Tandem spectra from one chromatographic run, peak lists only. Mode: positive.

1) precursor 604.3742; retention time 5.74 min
604.3696: 100
259.1524: 18
333.2068: 15
275.1930: 14
141.0893: 14
235.1382: 13
335.2125: 10
143.1058: 9
197.1027: 9
101.0591: 9
107.0858: 8
335.1138: 8
337.2317: 8
553.3242: 8

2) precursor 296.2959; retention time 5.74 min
296.2946: 100
257.2478: 24
219.2092: 9
181.1582: 7
137.0962: 6
277.2123: 6
275.2565: 6
195.1842: 4
263.0639: 4
95.0911: 4
133.1008: 4
147.1249: 4
193.1272: 4
217.1901: 4

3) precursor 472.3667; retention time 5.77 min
472.3636: 100
236.1469: 12
454.3554: 8
455.3515: 5
470.2894: 5
277.1401: 5
169.0987: 4
339.1988: 4
218.1609: 4
400.3589: 4
97.0965: 4
255.1846: 4
470.3647: 4
165.1304: 4

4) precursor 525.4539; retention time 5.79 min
235.2058: 100
255.2321: 89
217.1952: 55
133.0993: 29
256.2289: 28
253.2170: 25
236.2060: 23
105.0710: 19
237.2170: 18
109.1032: 17
135.1149: 17
137.1265: 16
153.1266: 16
179.1411: 15

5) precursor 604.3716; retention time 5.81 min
604.3668: 100
259.1542: 37
142.0995: 19
335.2214: 15
319.2159: 13
105.0666: 12
275.1181: 12
136.0832: 11
468.2450: 10
107.0856: 10
275.1601: 10
111.0869: 9
93.0702: 9
109.0661: 9

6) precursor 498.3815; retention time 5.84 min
498.3769: 100
236.1497: 28
480.3625: 14
184.0735: 10
496.3421: 9
496.2898: 9
252.0218: 8
495.3310: 8
317.2659: 7
330.9161: 7
481.3232: 7
138.0290: 7
162.1082: 7
165.0896: 7

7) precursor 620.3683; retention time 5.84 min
620.3630: 100
259.1573: 16
351.1664: 14
245.9359: 13
99.0794: 12
617.3591: 12
388.2276: 11
335.2299: 11
510.2543: 11
325.2121: 10
351.2038: 10
249.1484: 10
280.1259: 10
618.5774: 10

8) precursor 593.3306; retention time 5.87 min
593.3271: 100
309.2051: 22
275.1592: 19
275.1237: 17
235.0946: 16
361.1965: 14
305.2083: 11
475.2794: 11
591.3623: 11
257.2438: 10
331.1839: 10
277.1371: 9
343.1934: 9
167.0788: 9

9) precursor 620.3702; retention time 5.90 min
365.1361: 100
366.1420: 25
107.0876: 14
259.1541: 13
291.1920: 12
367.1524: 12
333.2039: 11
618.3768: 10
349.2307: 10
334.1210: 9
260.1633: 9
139.1112: 8
341.2121: 8
242.0725: 8

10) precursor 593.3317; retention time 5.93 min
593.3282: 100
123.0409: 15
275.1257: 13
261.1506: 9
343.1534: 9
327.1843: 9
317.1667: 8
325.1499: 8
191.1019: 8
377.2030: 8
301.1841: 8
229.1225: 7
461.2500: 7
193.0861: 7

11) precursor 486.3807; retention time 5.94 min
486.3779: 100
236.1501: 28
468.3641: 15
144.1038: 7
130.0767: 5
105.0340: 5
451.3175: 5
141.1129: 5
167.1087: 5
278.9989: 5
255.1942: 4
264.0096: 4
320.1906: 4
469.3423: 4

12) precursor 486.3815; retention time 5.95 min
486.3777: 100
236.1501: 17
468.3707: 8
125.0949: 3
149.1333: 3
155.1064: 3
237.1563: 3
121.1050: 3
173.1335: 2
245.0698: 2
227.1255: 2
287.1708: 2
311.1935: 2
366.2463: 2

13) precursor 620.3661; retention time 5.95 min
620.3655: 100
335.2205: 20
259.1563: 18
309.2046: 18
333.2079: 16
313.1795: 16
107.0855: 13
331.2200: 12
135.0793: 12
159.1034: 11
275.1224: 10
101.0593: 9
183.1056: 9
372.1982: 9

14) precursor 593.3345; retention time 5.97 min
593.3275: 100
291.1931: 28
309.1991: 23
261.1521: 22
591.3314: 20
293.2095: 19
323.2193: 19
275.1240: 19
310.2014: 18
275.1604: 15
123.0408: 14
292.2025: 13
141.0916: 13
233.1129: 13

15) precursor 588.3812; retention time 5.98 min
291.1919: 100
319.2221: 46
320.2285: 40
317.2092: 37
95.0853: 33
519.3256: 32
167.1035: 31
119.0816: 30
227.1628: 29
586.3153: 25
318.2171: 24
127.1143: 23
155.0923: 23
345.1936: 23

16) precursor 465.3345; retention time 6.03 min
465.3316: 100
447.3199: 70
311.1936: 20
448.3273: 17
404.1392: 11
142.0734: 10
179.1054: 10
222.0990: 10
137.1312: 10
157.0064: 10
407.7363: 10
95.0862: 9
152.1125: 9
312.1483: 9

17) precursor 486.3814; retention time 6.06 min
486.3774: 100
105.0322: 13
144.1020: 11
338.0445: 11
468.3463: 11
427.0973: 10
468.3828: 9
307.1766: 9
342.1896: 9
354.6884: 9
308.7257: 8
341.1622: 8
121.0947: 8
401.0593: 8

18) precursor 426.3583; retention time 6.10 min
426.3560: 100
295.1582: 17
322.3150: 11
127.9877: 8
255.1022: 8
242.1436: 7
324.3092: 7
105.0340: 7
175.1499: 7
215.0302: 7
216.1512: 7
228.0794: 7
279.1617: 7
323.0823: 7

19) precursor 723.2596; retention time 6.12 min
381.1097: 100
382.1162: 21
365.1382: 20
383.1108: 9
366.1418: 8
367.1336: 5
381.2605: 5
540.8897: 4
126.0585: 4
201.1822: 4
225.0749: 4
311.0815: 4
428.2951: 4
145.0991: 4

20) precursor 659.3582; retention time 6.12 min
365.1355: 100
366.1373: 18
363.2506: 11
367.1434: 11
163.0760: 7
282.1161: 6
657.4272: 6
164.0746: 5
243.1503: 5
317.2140: 5
171.0226: 5
362.1351: 5
380.7041: 5
570.3648: 5

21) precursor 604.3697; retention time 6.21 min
604.3666: 100
335.1273: 23
319.2247: 12
307.2267: 11
337.1394: 10
336.1287: 8
141.1105: 8
253.1194: 8
273.1879: 7
335.2231: 7
213.0783: 7
305.2052: 7
142.1041: 6
326.2238: 6

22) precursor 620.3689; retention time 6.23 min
620.3649: 100
319.2202: 11
259.1517: 8
305.2087: 6
97.0652: 6
306.2102: 6
527.2479: 6
109.0302: 6
307.2182: 6
337.2299: 6
123.0364: 5
522.2881: 5
586.3284: 5
150.1010: 5

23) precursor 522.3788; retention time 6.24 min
522.3752: 100
457.3186: 24
275.1512: 15
439.3129: 10
257.1415: 9
143.1067: 9
435.3104: 8
458.3195: 8
419.3169: 6
330.2581: 6
149.1299: 6
475.3324: 5
440.3073: 5
125.0965: 5

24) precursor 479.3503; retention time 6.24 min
479.3445: 100
461.3373: 39
462.3369: 14
295.1591: 10
457.3221: 9
275.1544: 9
217.2017: 8
119.0849: 8
439.3087: 7
108.0802: 7
276.1514: 7
109.9623: 6
327.8166: 6
417.2995: 6

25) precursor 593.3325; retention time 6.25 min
593.3286: 100
293.2083: 56
321.2401: 24
261.1445: 22
322.2392: 16
123.0414: 15
262.1487: 14
351.1765: 13
294.2149: 13
319.2239: 12
335.1789: 11
275.1652: 10
233.1485: 10
320.2301: 10

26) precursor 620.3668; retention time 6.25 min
620.3647: 100
319.2223: 21
321.2407: 18
351.1953: 17
522.2881: 11
101.0650: 9
151.0819: 7
315.1974: 7
338.2567: 6
322.2440: 6
352.2031: 6
334.1523: 5
275.1329: 5
308.2054: 5

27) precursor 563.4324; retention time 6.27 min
293.2089: 100
294.2127: 28
561.3414: 16
291.1901: 8
561.4872: 6
121.1013: 4
277.1364: 4
292.1101: 3
319.1842: 3
385.2356: 3
386.2355: 3
292.1992: 3
345.2475: 3
329.2076: 3

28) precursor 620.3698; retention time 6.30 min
620.3637: 100
522.2896: 10
323.2202: 8
523.3069: 6
319.2214: 6
349.1370: 5
389.2544: 4
226.9157: 4
523.2781: 4
331.2270: 4
93.0682: 4
105.0706: 4
305.2248: 4
85.0640: 4

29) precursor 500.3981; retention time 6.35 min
500.3951: 100
236.1498: 14
482.3823: 6
123.0829: 3
483.3813: 2
215.1033: 2
497.3033: 2
105.0733: 2
127.0763: 2
162.1145: 2
298.2423: 2
378.7051: 2
188.1303: 2
159.1010: 2

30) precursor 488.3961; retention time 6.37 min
488.3944: 100
236.1505: 25
470.3746: 21
209.1573: 11
133.0986: 11
486.3073: 11
455.3604: 10
109.1042: 10
105.0717: 9
151.1110: 9
193.1620: 9
321.1484: 9
287.1473: 9
313.2053: 9

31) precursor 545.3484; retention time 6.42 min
545.3431: 100
343.2261: 56
329.2136: 21
543.3256: 16
529.3684: 15
330.2044: 11
189.0885: 10
388.2505: 10
403.2420: 10
107.0917: 10
357.2373: 10
163.0700: 9
487.3056: 9
342.2163: 8

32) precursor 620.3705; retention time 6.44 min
620.3642: 100
319.2219: 28
322.2369: 14
320.2290: 11
321.2399: 11
522.2911: 10
323.2513: 7
101.0603: 6
617.4236: 5
193.0790: 5
337.2375: 4
307.2296: 4
318.2157: 4
395.1015: 4

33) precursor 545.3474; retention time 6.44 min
545.3447: 100
343.2252: 46
529.3687: 22
325.2154: 15
344.2279: 15
342.2159: 13
543.3294: 11
209.1153: 10
469.2902: 10
387.2444: 10
385.2450: 9
147.0798: 9
211.0995: 9
404.2351: 8

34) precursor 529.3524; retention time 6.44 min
529.3497: 100
527.3306: 23
413.2661: 14
125.0983: 13
233.1498: 11
388.2590: 10
147.1153: 10
287.1863: 9
289.1778: 9
414.2720: 8
415.2720: 8
453.2953: 8
329.2041: 8
189.0968: 8

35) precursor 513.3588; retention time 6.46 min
513.3544: 100
511.3426: 21
430.3191: 12
429.3185: 7
431.3167: 7
133.1012: 6
139.1031: 6
221.1458: 6
125.0947: 6
259.1540: 6
93.0721: 6
155.0951: 6
383.9653: 6
124.1172: 5

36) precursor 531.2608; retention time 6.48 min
531.2558: 100
529.3487: 31
142.9389: 12
387.2553: 6
472.3138: 5
452.4037: 5
471.3060: 4
301.1748: 4
209.1121: 3
177.1128: 3
411.3063: 3
302.1815: 3
428.3052: 3
261.1507: 2

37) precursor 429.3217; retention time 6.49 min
429.3159: 100
297.1831: 17
370.3001: 12
216.2012: 7
324.3274: 7
311.1912: 6
339.1961: 6
215.2027: 6
233.1184: 6
355.2242: 5
369.3011: 5
414.3027: 4
242.1124: 4
359.2256: 4

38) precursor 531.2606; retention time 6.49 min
531.2574: 100
529.3493: 19
247.1288: 3
287.1978: 3
142.9384: 3
301.1735: 3
319.1896: 2
413.2670: 2
233.1507: 2
369.2376: 2
427.3068: 2
471.3062: 2
288.2008: 1
305.2079: 1

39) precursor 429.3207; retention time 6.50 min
429.3170: 100
215.2007: 22
369.2990: 18
179.1786: 14
297.1800: 12
95.0821: 11
324.3272: 11
197.1886: 10
414.3018: 10
109.1019: 8
216.2080: 8
123.1165: 8
356.2307: 7
370.3068: 6

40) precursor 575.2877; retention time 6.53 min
575.2827: 100
455.3356: 8
491.3355: 5
142.9379: 4
283.1599: 4
496.4178: 4
471.3336: 3
151.0326: 3
573.3728: 3
163.0762: 3
497.4087: 3
494.2994: 3
383.2831: 2
317.2189: 2

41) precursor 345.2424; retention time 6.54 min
345.2389: 100
343.2229: 39
301.2224: 17
266.2528: 9
301.1675: 8
163.0706: 8
119.0859: 8
235.1441: 8
307.2393: 8
121.0925: 7
123.0761: 7
234.2212: 7
343.3047: 7
175.1104: 7

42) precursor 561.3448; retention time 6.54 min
561.3393: 100
343.2231: 81
325.2137: 22
344.2279: 17
429.2609: 13
387.2501: 10
342.2177: 9
559.3215: 9
321.2391: 8
329.2092: 7
485.2845: 6
469.2968: 6
357.2385: 6
359.2174: 6

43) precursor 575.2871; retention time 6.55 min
575.2835: 100
239.0845: 7
455.3361: 6
573.3937: 6
494.3046: 5
221.0777: 4
495.3107: 4
135.0807: 4
456.3387: 4
471.3240: 3
287.1470: 3
209.1842: 3
325.1546: 3
407.2682: 3

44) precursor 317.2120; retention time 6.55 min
317.2082: 100
299.2573: 62
300.2600: 33
125.1300: 28
281.2440: 24
274.2142: 23
271.1020: 21
297.2617: 20
245.2191: 18
147.0115: 17
282.0523: 17
283.2055: 17
129.0944: 16
135.0807: 16

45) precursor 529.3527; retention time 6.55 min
529.3486: 100
527.3360: 25
247.1294: 19
413.2696: 18
451.3577: 15
526.4160: 12
287.1950: 11
471.3098: 11
121.0991: 10
283.1602: 10
414.2638: 10
509.3359: 10
527.3895: 10
370.2483: 9

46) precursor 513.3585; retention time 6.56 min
513.3516: 100
511.3366: 14
497.3855: 6
397.2643: 5
371.2602: 5
414.7513: 5
476.3633: 5
95.0872: 5
288.2025: 5
495.3862: 5
104.0237: 4
151.1161: 4
304.6763: 4
347.2141: 4

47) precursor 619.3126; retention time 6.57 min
619.3099: 100
499.3597: 9
239.0862: 4
321.2400: 3
422.2361: 3
500.3669: 3
177.1129: 2
142.9399: 2
289.9399: 2
283.1104: 2
235.1990: 2
152.1075: 2
320.2292: 2
363.2047: 2

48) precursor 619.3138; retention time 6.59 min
619.3098: 100
499.3607: 17
237.0687: 8
522.2917: 7
500.3664: 7
239.0880: 5
195.0579: 5
579.3304: 5
101.0582: 4
561.3500: 4
319.2316: 4
540.4175: 4
170.1084: 3
221.1369: 3

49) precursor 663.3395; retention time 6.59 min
663.3355: 100
543.3836: 41
544.3868: 17
265.1024: 9
583.3826: 8
563.4020: 8
287.1462: 8
659.5081: 7
243.1201: 6
367.1027: 5
561.3945: 5
449.2181: 5
281.2115: 5
304.9540: 5

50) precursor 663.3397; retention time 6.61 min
663.3350: 100
543.3843: 22
544.3906: 10
561.3925: 9
562.3983: 9
151.0306: 7
283.1096: 7
365.1413: 6
142.9356: 5
309.1270: 5
345.2415: 4
141.1133: 4
265.1010: 4
371.2572: 4

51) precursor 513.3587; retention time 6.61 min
513.3552: 100
511.3400: 13
99.0437: 7
133.0827: 6
398.2733: 5
505.8618: 4
371.2562: 4
397.2701: 4
495.3929: 4
329.2160: 4
455.3334: 3
127.1524: 3
399.2537: 3
415.2488: 3

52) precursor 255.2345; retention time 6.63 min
215.2012: 100
233.2116: 30
197.1893: 22
109.1003: 16
219.2138: 11
216.2025: 11
110.1041: 10
95.0892: 8
121.1021: 8
123.1175: 7
113.0949: 7
103.0735: 6
111.1187: 6
105.0726: 6

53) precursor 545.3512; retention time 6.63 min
545.3438: 100
329.2079: 28
330.2195: 17
487.2996: 16
343.2227: 14
231.1341: 13
543.3339: 13
543.3868: 13
387.2470: 10
260.1644: 10
165.0883: 10
259.1690: 9
429.2560: 9
303.1856: 9

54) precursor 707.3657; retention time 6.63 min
707.3646: 100
587.4135: 31
606.4240: 26
588.4205: 23
627.4578: 14
607.4259: 13
628.4709: 9
704.5496: 9
605.4240: 8
113.0970: 7
337.2426: 7
119.0903: 6
480.3464: 6
704.4149: 6

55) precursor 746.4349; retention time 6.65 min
649.4485: 100
650.4559: 29
651.4587: 10
729.5204: 7
646.5046: 6
547.3218: 5
141.1153: 5
217.1433: 4
652.4677: 4
744.4870: 3
107.0835: 3
269.1743: 3
354.3030: 3
743.4381: 3

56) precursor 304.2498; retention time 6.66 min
111.1164: 100
199.1688: 39
112.1205: 17
200.1770: 9
263.1959: 7
301.1703: 7
201.1765: 5
113.0607: 5
209.1527: 5
135.1179: 5
147.1177: 5
214.0634: 5
145.1206: 5
195.8988: 5

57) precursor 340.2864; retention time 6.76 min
340.2834: 100
245.2229: 9
293.2070: 9
298.2704: 8
280.2630: 6
219.2105: 5
322.2743: 5
156.1745: 5
263.2306: 4
193.1120: 4
287.2380: 4
160.1407: 4
178.9140: 4
179.1392: 4

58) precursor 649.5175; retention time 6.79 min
336.2505: 100
337.2548: 20
335.2527: 18
338.2569: 5
333.2432: 3
321.2411: 3

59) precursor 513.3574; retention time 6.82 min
513.3541: 100
397.2726: 10
177.0924: 9
398.2784: 6
511.3416: 5
371.2566: 3
105.0311: 2
377.1993: 2
329.2169: 2
123.0446: 2
456.3131: 2
285.1846: 2
496.3601: 2
454.3021: 2

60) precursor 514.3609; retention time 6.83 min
514.3544: 100
397.2716: 41
511.3305: 18
455.3123: 17
177.0910: 15
254.1408: 14
456.3143: 12
512.3542: 12
105.0345: 11
377.1941: 10
275.1909: 9
453.3335: 9
414.7514: 8
187.1496: 8

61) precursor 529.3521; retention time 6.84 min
529.3483: 100
411.2852: 18
397.2711: 17
453.2962: 16
327.1988: 14
471.3093: 11
247.1296: 10
511.3374: 10
527.4293: 10
313.2118: 9
527.3323: 9
454.3010: 7
398.2776: 7
526.4353: 7

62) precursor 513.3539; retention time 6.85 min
513.3549: 100
397.2727: 13
511.3366: 11
455.3114: 9
398.2798: 5
411.2933: 5
439.2747: 4
494.3290: 4
359.2153: 4
398.2708: 4
275.1908: 3
399.2854: 3
142.9371: 3
297.1760: 3

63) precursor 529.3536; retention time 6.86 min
529.3500: 100
397.2683: 26
247.1294: 20
398.2765: 14
527.3374: 11
509.4050: 11
511.3303: 10
454.2974: 10
371.2529: 8
439.2779: 8
510.3950: 7
369.2408: 7
301.1766: 6
411.2839: 6

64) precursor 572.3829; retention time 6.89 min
572.3795: 100
570.4471: 25
319.2202: 20
371.2233: 16
406.2408: 13
294.1244: 10
123.1169: 10
554.4424: 9
101.0725: 7
119.0859: 7
155.1087: 7
173.1296: 7
321.2415: 7
407.2623: 7

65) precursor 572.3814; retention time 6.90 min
572.3807: 100
321.2398: 19
570.4492: 15
319.2246: 9
109.0642: 8
371.2321: 8
322.2444: 7
150.1327: 7
518.9993: 7
553.4307: 7
346.3321: 6
307.1906: 6
108.0895: 6
162.0611: 6

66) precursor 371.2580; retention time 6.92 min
371.2558: 100
369.3872: 8
245.2231: 4
188.0156: 4
337.2693: 4
189.1623: 3
141.9644: 3
234.0905: 3
238.1415: 3
369.1513: 3
118.0844: 3
123.1181: 3
193.2033: 3
305.2215: 3

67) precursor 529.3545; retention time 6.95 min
529.3481: 100
397.2705: 44
398.2743: 15
439.2823: 9
527.3323: 8
455.3101: 7
413.2678: 6
399.2813: 5
411.2819: 4
471.3116: 4
327.1950: 4
345.2018: 4
143.1095: 3
454.3012: 3

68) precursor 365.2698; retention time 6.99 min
365.2671: 100
363.2720: 16
285.1338: 14
339.1646: 13
321.1615: 10
335.1717: 6
177.0044: 6
301.1394: 5
344.1786: 5
362.1827: 5
340.1630: 5
243.0952: 5
353.1845: 5
149.1323: 4

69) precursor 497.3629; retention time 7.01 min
497.3602: 100
495.3425: 16
281.2462: 7
361.9820: 6
307.1801: 5
177.0918: 5
133.1077: 5
251.1986: 5
478.4137: 4
263.0509: 4
459.2963: 4
465.2895: 4
275.7044: 4
276.7022: 4

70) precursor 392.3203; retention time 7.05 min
241.1958: 100
357.2798: 91
119.0881: 78
199.1468: 76
377.3195: 69
175.1432: 67
376.2905: 65
131.0877: 59
105.0700: 57
117.0690: 54
97.1064: 52
135.0807: 52
185.1370: 50
299.2304: 50

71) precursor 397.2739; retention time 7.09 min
397.2706: 100
344.2376: 11
365.2691: 9
119.0882: 8
169.0806: 8
334.9428: 8
377.2129: 8
395.2791: 7
131.0855: 7
133.1031: 7
219.0370: 7
314.9435: 7
373.1732: 7
157.0238: 7

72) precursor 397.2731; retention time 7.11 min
397.2701: 100
107.0702: 10
303.2885: 7
283.2760: 4
350.1948: 4
191.7690: 3
341.2930: 3
119.0860: 3
161.9904: 3
301.9792: 3
327.1692: 3
382.2961: 3
112.0865: 3
139.9934: 3

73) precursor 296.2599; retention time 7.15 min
219.2099: 100
237.2208: 83
255.2317: 31
220.2120: 25
135.1153: 22
139.1134: 18
257.2462: 18
129.0913: 18
238.2279: 15
121.1012: 14
275.2603: 14
143.1054: 13
181.1579: 12
167.1437: 12

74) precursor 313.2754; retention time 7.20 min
313.2727: 100
311.1635: 58
135.0414: 20
271.2267: 20
161.0970: 18
239.2340: 14
146.0730: 14
253.2128: 13
257.2503: 11
293.1899: 11
255.0955: 10
299.2612: 10
133.1076: 9
161.1293: 9

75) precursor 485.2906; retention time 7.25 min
251.0891: 100
123.0417: 51
485.2839: 49
252.0928: 19
483.3385: 17
265.1044: 15
243.2296: 13
243.1696: 13
482.2942: 12
261.2373: 11
482.3720: 10
217.1197: 8
225.2218: 8
266.1038: 8

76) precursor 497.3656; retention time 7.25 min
495.3479: 100
237.2187: 93
219.2135: 88
91.0577: 67
494.3392: 65
451.2449: 63
171.1811: 60
142.0094: 56
129.0877: 53
255.2294: 53
92.0564: 51
200.1553: 51
413.2992: 51
423.3690: 51

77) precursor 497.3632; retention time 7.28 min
497.3594: 100
495.3336: 10
369.2963: 10
479.3437: 7
328.2416: 7
317.1986: 6
165.0513: 6
465.3325: 6
177.1051: 6
238.2397: 6
171.1369: 5
245.1477: 5
380.2967: 5
342.2522: 5

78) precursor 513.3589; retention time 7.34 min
513.3559: 100
397.2710: 27
455.3140: 16
511.3371: 13
398.2740: 12
471.2375: 12
259.1311: 7
439.2775: 7
472.2385: 5
411.2880: 5
454.3089: 5
385.2343: 5
453.3027: 5
456.3155: 5

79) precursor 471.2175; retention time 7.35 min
353.2518: 100
277.1388: 91
94.0740: 85
392.3632: 82
182.1543: 79
371.2875: 76
469.3124: 76
211.2104: 68
233.1848: 65
137.1380: 62
149.0943: 62
274.1399: 62
457.3721: 62
209.1546: 59

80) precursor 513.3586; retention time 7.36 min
513.3531: 100
397.2720: 25
455.3138: 16
398.2740: 15
511.3356: 12
259.1289: 6
456.3128: 6
371.2537: 5
376.2798: 4
399.2764: 4
142.9373: 4
413.3108: 4
285.1827: 4
295.2327: 4

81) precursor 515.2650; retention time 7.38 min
515.2621: 100
513.3556: 30
397.2690: 23
455.3093: 10
398.2737: 10
142.9405: 8
436.4067: 4
435.3188: 4
439.2838: 3
457.3270: 3
217.1195: 3
399.2769: 3
379.2731: 3
512.3388: 2

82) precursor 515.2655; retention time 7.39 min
515.2607: 100
513.3544: 20
397.2700: 4
142.9396: 4
455.3138: 4
177.0931: 3
436.4086: 3
217.1176: 2
456.3140: 2
371.2524: 2
398.2737: 2
411.3070: 2
412.3056: 2
183.1028: 2

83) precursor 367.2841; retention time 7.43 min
367.2822: 100
365.1339: 39
235.1287: 14
217.0360: 12
365.2762: 10
249.1439: 9
199.0259: 9
229.0471: 8
177.9871: 7
211.0660: 6
207.0044: 6
114.9716: 5
148.9778: 5
329.2002: 5

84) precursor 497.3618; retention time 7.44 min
497.3593: 100
495.3440: 28
381.2765: 13
395.2868: 7
382.2709: 6
141.1152: 4
414.3372: 4
415.3283: 4
346.2136: 3
373.2190: 3
494.3531: 3
345.1897: 3
397.2657: 3
439.3135: 3

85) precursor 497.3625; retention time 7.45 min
497.3604: 100
495.3462: 34
381.2770: 18
345.2375: 9
382.2776: 8
439.3177: 5
223.1666: 5
479.3511: 5
395.2875: 4
272.1569: 4
273.1779: 4
289.8213: 3
217.1195: 3
414.3226: 3

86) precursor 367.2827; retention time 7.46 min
367.2820: 100
365.1348: 20
235.1307: 13
227.0597: 7
325.1697: 7
337.2086: 6
343.1765: 6
323.1404: 5
325.2046: 5
365.3264: 5
108.0876: 4
128.9784: 4
151.0769: 4
241.1914: 4

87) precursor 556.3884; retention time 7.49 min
556.3831: 100
142.9387: 51
455.3346: 29
439.3386: 18
347.2539: 13
554.4265: 12
473.3379: 12
553.2699: 11
239.0867: 11
521.3375: 10
309.2731: 10
411.3075: 9
440.3410: 9
243.1202: 9

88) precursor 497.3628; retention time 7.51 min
497.3588: 100
495.3438: 21
479.3897: 15
381.2724: 7
316.3027: 5
287.2107: 5
203.1124: 5
382.2992: 4
439.3157: 4
473.1594: 4
208.1098: 4
285.1053: 4
494.3447: 4
495.8327: 4

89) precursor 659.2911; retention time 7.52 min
659.2874: 100
639.3011: 16
578.3994: 13
638.3147: 12
338.0277: 11
596.4037: 8
298.8395: 8
577.4406: 7
313.2114: 7
351.2310: 7
243.1561: 6
368.2423: 6
575.4345: 6
616.4374: 6

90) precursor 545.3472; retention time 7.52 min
545.3414: 100
123.0418: 58
311.1455: 25
313.2112: 14
243.1700: 13
287.1942: 11
543.3221: 11
122.0350: 10
167.0648: 10
358.2466: 9
312.1541: 9
134.0312: 7
231.1792: 7
327.1615: 7

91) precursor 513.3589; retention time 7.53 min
513.3524: 100
511.3355: 31
354.2518: 30
455.3127: 24
371.2575: 24
397.2727: 21
257.2471: 20
435.3647: 15
285.1834: 13
347.2170: 9
413.3127: 9
437.3051: 9
217.1187: 8
309.2758: 8

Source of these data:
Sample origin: Homo sapiens
Mass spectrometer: maXis
Study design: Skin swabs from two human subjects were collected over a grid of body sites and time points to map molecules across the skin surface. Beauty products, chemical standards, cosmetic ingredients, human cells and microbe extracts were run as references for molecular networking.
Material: skin swab
Project: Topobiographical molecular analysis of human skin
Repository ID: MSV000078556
